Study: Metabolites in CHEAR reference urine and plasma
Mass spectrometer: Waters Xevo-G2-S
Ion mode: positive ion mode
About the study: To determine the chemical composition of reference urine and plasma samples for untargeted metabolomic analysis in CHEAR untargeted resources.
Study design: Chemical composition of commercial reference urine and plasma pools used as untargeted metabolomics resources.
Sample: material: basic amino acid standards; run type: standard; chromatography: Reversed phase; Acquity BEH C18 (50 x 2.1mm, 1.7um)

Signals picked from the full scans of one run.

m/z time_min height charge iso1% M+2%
765.636 1.82 9.7e2 - - -
156.083 1.82 8.0e2 - - -
777.178 1.82 7.9e2 1 79 -
170.093 1.82 4.7e2 - - -
582.132 1.82 4.4e2 - - -
891.155 1.82 4.2e2 - - -
898.685 1.84 7.4e2 - - -
1097.268 1.84 6.3e2 - - -
892.185 1.84 5.7e2 - - -
773.636 1.84 5.2e2 - - -
1016.202 1.84 5.2e2 - - -
781.656 1.84 5.1e2 - - -
628.692 1.84 4.7e2 - - -
144.078 1.84 3.9e2 - - -
906.637 1.84 3.9e2 - - -
1141.778 1.84 3.3e2 - - -
1004.703 1.84 3.0e2 - - -
879.738 1.86 1.1e3 - - -
891.211 1.86 7.3e2 1 72 -
255.056 1.86 7.1e2 - - -
890.682 1.86 6.4e2 - - -
647.603 1.86 5.1e2 - - -
899.203 1.86 4.9e2 - - -
153.060 1.86 4.5e2 - - -
126.046 1.86 4.3e2 - - -
1179.957 1.86 3.0e2 - - -
639.633 1.87 1.1e3 2 54 -
640.646 1.87 9.8e2 - - -
522.082 1.87 7.1e2 - - -
1016.736 1.87 6.3e2 - - -
778.149 1.87 5.6e2 - - -
505.116 1.87 5.5e2 - - -
327.986 1.87 5.2e2 - - -
906.156 1.87 5.1e2 - - -
639.611 1.87 4.5e2 - - -
907.676 1.87 4.3e2 - - -
1096.245 1.87 3.9e2 - - -
765.115 1.87 3.6e2 - - -
752.183 1.87 3.4e2 - - -
1017.189 1.87 3.0e2 - - -
776.200 1.89 1.0e3 - - -
774.153 1.89 7.4e2 - - -
259.042 1.89 6.8e2 - - -
781.157 1.89 6.5e2 - - -
523.094 1.89 5.1e2 - - -
648.643 1.89 4.1e2 - - -
640.615 1.89 3.8e2 - - -
1027.221 1.91 7.9e2 1 53 -
186.537 1.91 7.0e2 - - -
766.672 1.91 4.8e2 2 73 -
918.149 1.91 3.2e2 - - -
1025.243 1.91 3.2e2 - - -
648.133 1.93 7.8e2 - - -
155.064 1.93 7.4e2 - - -
906.676 1.93 6.7e2 - - -
547.078 1.93 6.2e2 - - -
115.061 1.93 5.6e2 - - -
784.143 1.93 5.1e2 - - -
526.116 1.93 4.9e2 - - -
906.706 1.93 4.5e2 - - -
1096.606 1.93 4.1e2 - - -
128.061 1.94 9.0e2 - - -
776.119 1.94 7.6e2 - - -
773.154 1.94 7.2e2 - - -
250.053 1.94 6.9e2 - - -
639.665 1.94 6.4e2 2 114 -
647.664 1.94 5.3e2 - - -
599.070 1.94 4.9e2 - - -
648.608 1.94 4.8e2 - - -
280.046 1.94 4.4e2 - - -
773.702 1.94 3.3e2 - - -
782.647 1.94 3.2e2 - - -
270.033 1.96 8.2e2 - - -
585.045 1.96 7.9e2 - - -
836.078 1.96 6.0e2 - - -
776.106 1.96 5.1e2 - - -
650.630 1.96 4.9e2 - - -
798.137 1.96 4.8e2 - - -
504.106 1.96 4.3e2 - - -
296.011 1.96 4.1e2 - - -
197.109 1.96 4.0e2 - - -
829.088 1.96 3.7e2 - - -
559.081 1.96 3.4e2 - - -
1027.179 1.96 3.3e2 - - -
647.631 1.98 1.0e3 - - -
503.147 1.98 1.0e3 - - -
271.051 1.98 9.2e2 - - -
597.050 1.98 9.1e2 - - -
781.138 1.98 8.1e2 1 73 -
569.073 1.98 8.0e2 - - -
899.181 1.98 7.8e2 2 68 -
755.720 1.98 6.3e2 - - -
756.124 1.98 5.9e2 - - -
773.668 1.98 5.8e2 - - -
104.106 1.98 5.4e2 - - -
752.169 1.98 5.1e2 - - -
280.026 1.98 4.6e2 - - -
1043.183 1.98 4.1e2 - - -
1049.205 1.98 3.6e2 - - -
167.074 1.98 3.5e2 - - -
569.044 1.98 3.3e2 - - -
738.188 2.00 7.7e2 - - -
776.684 2.00 6.3e2 - - -
221.048 2.00 5.3e2 - - -
781.623 2.00 4.8e2 - - -
237.090 2.00 4.3e2 - - -
792.609 2.00 3.4e2 - - -
260.028 2.00 2.8e2 - - -
756.206 2.01 8.3e2 - - -
655.616 2.01 6.9e2 - - -
777.195 2.01 6.7e2 - - -
157.092 2.01 5.6e2 - - -
793.130 2.01 5.3e2 - - -
640.674 2.01 5.1e2 - - -
350.984 2.01 4.9e2 - - -
776.639 2.01 4.2e2 - - -
842.117 2.01 3.1e2 - - -
780.129 2.01 3.1e2 - - -
1008.264 2.01 2.9e2 - - -
144.081 2.01 2.9e2 - - -
776.663 2.03 8.8e2 - - -
778.171 2.03 7.9e2 - - -
404.055 2.03 7.5e2 - - -
238.073 2.03 6.4e2 - - -
650.652 2.03 5.3e2 - - -
784.156 2.03 5.2e2 - - -
1043.204 2.03 5.0e2 - - -
780.638 2.03 5.0e2 - - -
397.063 2.03 4.5e2 - - -
255.084 2.03 4.3e2 - - -
600.063 2.03 3.9e2 - - -
833.127 2.03 3.7e2 - - -
807.084 2.03 3.6e2 - - -
773.628 2.03 3.4e2 - - -
901.675 2.03 3.1e2 - - -
1073.153 2.03 3.0e2 - - -
522.097 2.05 9.8e2 - - -
776.208 2.05 9.5e2 - - -
522.584 2.05 6.2e2 - - -
547.094 2.05 5.8e2 - - -
585.023 2.05 5.0e2 - - -
547.065 2.05 4.9e2 - - -
785.126 2.05 4.8e2 - - -
582.139 2.05 3.8e2 - - -
902.191 2.05 3.6e2 - - -
928.674 2.05 3.0e2 - - -
774.658 2.05 2.8e2 - - -
523.096 2.06 9.3e2 - - -
270.039 2.06 8.8e2 - - -
795.138 2.06 5.0e2 - - -
787.163 2.06 4.9e2 - - -
279.099 2.06 4.5e2 - - -
1044.154 2.06 3.3e2 - - -
785.150 2.06 3.3e2 - - -
782.196 2.06 3.1e2 - - -
160.094 2.06 2.9e2 - - -
525.091 2.08 1.0e3 - - -
255.066 2.08 9.9e2 - - -
792.142 2.08 6.5e2 - - -
273.037 2.08 6.5e2 - - -
525.135 2.08 5.7e2 - - -
272.040 2.08 5.1e2 - - -
404.552 2.08 4.7e2 - - -
806.134 2.08 4.6e2 - - -
297.037 2.08 4.0e2 - - -
814.161 2.08 3.1e2 - - -
396.575 2.10 1.0e3 2 42 -
128.063 2.10 6.7e2 - - -
808.088 2.10 6.0e2 - - -
118.084 2.10 5.5e2 - - -
666.606 2.10 5.3e2 - - -
781.147 2.10 4.5e2 - - -
1065.180 2.10 4.3e2 - - -
784.132 2.10 3.5e2 - - -
279.026 2.11 9.0e2 - - -
522.595 2.11 7.2e2 - - -
777.132 2.11 6.3e2 - - -
171.104 2.11 6.2e2 - - -
773.133 2.11 5.6e2 - - -
806.102 2.11 4.8e2 - - -
798.155 2.11 4.5e2 - - -
794.119 2.11 4.1e2 - - -
833.154 2.11 4.1e2 - - -
1109.129 2.11 4.1e2 - - -
830.067 2.11 3.9e2 - - -
766.701 2.11 3.4e2 - - -
648.101 2.11 3.1e2 - - -
597.069 2.13 1.0e3 - - -
639.635 2.13 9.0e2 - - -
158.959 2.13 7.8e2 - - -
194.521 2.13 7.6e2 - - -
327.977 2.13 6.0e2 - - -
600.076 2.13 5.1e2 - - -
792.112 2.13 5.1e2 - - -
585.064 2.13 4.1e2 - - -
796.144 2.13 3.4e2 - - -
658.598 2.13 3.0e2 - - -
533.096 2.13 2.8e2 - - -
259.013 2.15 9.3e2 - - -
167.011 2.15 8.4e2 - - -
814.141 2.15 6.0e2 - - -
776.699 2.15 4.0e2 - - -
195.553 2.15 3.8e2 - - -
766.185 2.15 3.1e2 - - -
1049.184 2.15 2.8e2 - - -
272.031 2.16 9.0e2 - - -
503.108 2.16 8.3e2 - - -
814.084 2.16 7.3e2 - - -
582.065 2.16 5.8e2 - - -
236.027 2.16 3.5e2 - - -
145.066 2.18 7.6e2 - - -
778.168 2.18 5.5e2 - - -
541.079 2.18 5.1e2 - - -
650.639 2.18 4.6e2 - - -
377.052 2.18 4.3e2 - - -
792.622 2.18 4.2e2 - - -
604.068 2.18 3.6e2 - - -
1005.259 2.18 3.2e2 - - -
666.619 2.18 2.9e2 - - -
229.150 2.18 2.2e2 - - -
301.523 2.20 1.0e3 - - -
585.036 2.20 5.3e2 - - -
404.554 2.20 5.0e2 - - -
301.544 2.20 3.3e2 - - -
599.082 2.20 3.1e2 - - -
523.086 2.22 8.7e2 - - -
598.042 2.22 6.4e2 - - -
830.089 2.22 6.2e2 - - -
186.957 2.22 5.8e2 - - -
836.113 2.22 4.9e2 - - -
792.169 2.22 4.5e2 - - -
842.089 2.22 4.2e2 - - -
784.126 2.22 3.8e2 - - -
587.052 2.22 2.5e2 - - -
585.054 2.24 8.6e2 - - -
186.531 2.24 8.2e2 - - -
194.526 2.24 6.7e2 - - -
547.086 2.24 6.5e2 - - -
582.129 2.24 6.5e2 - - -
276.050 2.24 6.3e2 - - -
396.558 2.24 6.0e2 - - -
597.031 2.24 5.3e2 - - -
183.013 2.24 3.5e2 - - -
1096.119 2.24 3.2e2 - - -
815.081 2.24 2.2e2 - - -
525.086 2.25 8.2e2 - - -
501.142 2.25 7.2e2 - - -
583.101 2.25 5.4e2 - - -
377.046 2.25 4.3e2 - - -
833.113 2.25 3.8e2 - - -
837.081 2.25 3.0e2 - - -
829.063 2.25 2.7e2 - - -
639.621 2.25 2.5e2 - - -
569.075 2.27 1.0e3 - - -
195.531 2.27 8.0e2 - - -
807.105 2.27 6.1e2 - - -
754.138 2.27 5.6e2 - - -
278.516 2.27 5.1e2 - - -
661.619 2.27 3.0e2 - - -
272.044 2.29 8.5e2 - - -
658.618 2.29 3.9e2 2 85 -
502.085 2.29 3.7e2 - - -
1115.139 2.29 3.7e2 - - -
280.026 2.29 3.6e2 - - -
843.095 2.29 3.2e2 - - -
250.038 2.29 2.1e2 - - -
184.033 2.30 5.3e2 - - -
275.035 2.30 5.3e2 - - -
184.047 2.30 4.8e2 - - -
799.131 2.30 3.5e2 - - -
522.074 2.30 3.2e2 - - -
598.029 2.30 2.6e2 - - -
598.058 2.32 8.0e2 - - -
388.037 2.32 5.6e2 - - -
776.134 2.32 4.7e2 - - -
754.221 2.32 4.3e2 - - -
396.552 2.32 4.3e2 - - -
143.993 2.32 4.0e2 - - -
102.039 2.32 4.0e2 - - -
825.112 2.32 2.6e2 - - -
170.122 2.34 8.5e2 - - -
547.091 2.34 5.7e2 - - -
503.150 2.34 3.3e2 - - -
798.152 2.34 2.9e2 - - -
549.092 2.34 1.9e2 - - -
239.034 2.36 6.3e2 - - -
292.023 2.36 5.7e2 - - -
774.138 2.36 5.0e2 - - -
807.094 2.36 4.9e2 - - -
395.560 2.36 4.0e2 - - -
852.070 2.36 3.4e2 - - -
390.071 2.36 3.4e2 - - -
172.115 2.36 3.3e2 - - -
838.138 2.36 3.0e2 - - -
648.110 2.36 1.8e2 - - -
291.026 2.37 6.9e2 - - -
280.037 2.37 6.0e2 - - -
239.051 2.37 5.7e2 - - -
776.197 2.37 4.6e2 - - -
755.153 2.37 4.4e2 - - -
137.997 2.37 4.1e2 - - -
350.970 2.37 4.0e2 - - -
829.088 2.37 3.4e2 - - -
570.066 2.37 3.1e2 - - -
599.050 2.37 2.4e2 - - -
171.102 2.39 4.1e2 - - -
280.048 2.41 5.6e2 - - -
279.023 2.41 5.3e2 - - -
404.052 2.41 5.3e2 - - -
160.085 2.41 3.7e2 - - -
292.017 2.42 7.1e2 - - -
327.979 2.42 5.7e2 - - -
175.025 2.42 4.3e2 - - -
547.114 2.44 5.7e2 - - -
388.020 2.44 3.9e2 - - -
547.086 2.46 7.6e2 - - -
350.988 2.46 6.5e2 - - -
541.076 2.46 5.3e2 - - -
278.525 2.46 4.3e2 - - -
583.102 2.46 4.2e2 - - -
842.103 2.46 4.1e2 - - -
90.529 2.46 3.8e2 - - -
420.150 2.46 3.7e2 - - -
336.015 2.46 2.6e2 - - -
832.075 2.46 2.1e2 - - -
754.187 2.47 9.6e2 - - -
195.536 2.47 8.3e2 - - -
503.121 2.47 7.5e2 - - -
255.070 2.47 6.2e2 - - -
259.038 2.47 6.0e2 - - -
273.040 2.47 5.3e2 - - -
502.138 2.47 4.6e2 - - -
178.122 2.47 4.5e2 - - -
585.033 2.47 4.2e2 - - -
830.088 2.47 4.0e2 - - -
582.072 2.49 9.5e2 - - -
184.036 2.49 7.6e2 - - -
798.144 2.49 7.5e2 - - -
102.036 2.49 5.8e2 - - -
291.015 2.49 5.3e2 - - -
604.082 2.49 5.3e2 - - -
776.124 2.49 5.0e2 - - -
145.066 2.49 3.5e2 - - -
754.226 2.49 3.2e2 - - -
798.179 2.49 2.7e2 - - -
279.102 2.51 9.4e2 - - -
776.166 2.51 8.2e2 - - -
182.987 2.51 7.8e2 - - -
276.046 2.51 7.2e2 - - -
569.054 2.51 6.4e2 - - -
503.101 2.51 6.1e2 - - -
837.105 2.51 3.1e2 - - -
396.559 2.53 6.8e2 - - -
221.021 2.53 4.2e2 - - -
291.040 2.53 4.2e2 - - -
139.989 2.53 3.3e2 - - -
548.086 2.53 3.1e2 - - -
829.078 2.53 3.0e2 - - -
814.165 2.53 2.5e2 - - -
301.530 2.55 6.5e2 - - -
598.043 2.55 5.4e2 - - -
236.939 2.55 2.9e2 - - -
820.145 2.56 3.3e2 - - -
273.046 2.58 5.3e2 - - -
776.210 2.58 3.9e2 - - -
755.180 2.58 3.5e2 - - -
388.045 2.58 3.1e2 - - -
842.069 2.58 2.4e2 - - -
171.149 2.58 1.9e2 - - -
172.109 2.60 4.8e2 - - -
774.151 2.60 3.0e2 - - -
815.113 2.60 2.8e2 - - -
597.087 2.61 5.6e2 - - -
396.551 2.61 3.3e2 - - -
128.063 2.61 3.2e2 - - -
752.167 2.61 3.1e2 - - -
170.115 2.61 2.8e2 - - -
260.033 2.61 2.3e2 - - -
258.075 2.61 2.2e2 - - -
754.170 2.63 9.5e2 - - -
814.124 2.63 3.9e2 - - -
250.045 2.63 3.4e2 - - -
585.020 2.63 3.1e2 - - -
829.064 2.63 2.4e2 - - -
130.067 2.63 2.2e2 - - -
167.022 2.65 8.8e2 - - -
171.104 2.65 4.6e2 - - -
280.097 2.65 3.2e2 - - -
502.097 2.66 7.9e2 - - -
585.047 2.66 6.7e2 - - -
598.068 2.66 5.9e2 - - -
582.128 2.66 5.3e2 - - -
395.559 2.66 3.8e2 - - -
413.103 2.66 2.8e2 - - -
229.146 2.68 8.0e2 - - -
137.982 2.68 7.9e2 - - -
239.043 2.68 6.9e2 - - -
547.085 2.68 6.4e2 - - -
396.570 2.68 4.3e2 - - -
182.975 2.68 4.0e2 - - -
